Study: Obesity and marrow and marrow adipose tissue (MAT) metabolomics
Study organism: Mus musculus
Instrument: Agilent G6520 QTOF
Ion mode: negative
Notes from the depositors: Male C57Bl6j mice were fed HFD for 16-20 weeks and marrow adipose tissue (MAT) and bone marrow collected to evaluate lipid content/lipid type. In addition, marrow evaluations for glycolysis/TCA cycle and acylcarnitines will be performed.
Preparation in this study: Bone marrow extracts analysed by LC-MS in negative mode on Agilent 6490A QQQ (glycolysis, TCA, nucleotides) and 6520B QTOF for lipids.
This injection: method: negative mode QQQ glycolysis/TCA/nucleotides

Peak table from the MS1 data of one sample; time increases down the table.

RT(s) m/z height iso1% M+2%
1011 543.298 1.1e3 - -
1011 729.365 9.6e2 - -
1011 518.287 9.2e2 - -
1011 672.345 7.4e2 - -
1012 380.978 7.8e2 - -
1012 261.128 7.4e2 - -
1013 304.066 1.6e3 - -
1013 637.347 1.4e3 - -
1013 432.269 1.0e3 - -
1013 197.001 8.7e2 - -
1013 391.125 8.0e2 - -
1014 473.273 1.6e3 - -
1014 233.063 1.3e3 - -
1014 514.294 1.2e3 - -
1014 565.268 8.1e2 - -
1015 673.347 1.3e3 - -
1015 217.104 8.7e2 - -
1016 248.047 1.5e3 - -
1016 189.078 9.4e2 - -
1016 459.212 8.1e2 - -
1016 290.077 7.9e2 - -
1017 499.285 1.3e3 - -
1017 344.009 1.3e3 - -
1017 313.914 1.2e3 - -
1017 219.090 1.2e3 - -
1017 506.297 1.1e3 - -
1017 203.092 1.0e3 - -
1017 276.933 8.9e2 - -
1018 446.242 1.6e3 - -
1018 136.937 1.5e3 - -
1018 418.230 1.1e3 - -
1018 208.074 8.3e2 - -
1018 558.323 8.0e2 - -
1019 315.044 9.2e2 - -
1019 328.963 8.9e2 - -
1019 128.037 7.9e2 - -
1020 331.105 1.6e3 - -
1020 161.047 1.1e3 - -
1020 233.105 9.8e2 - -
1020 440.877 9.1e2 - -
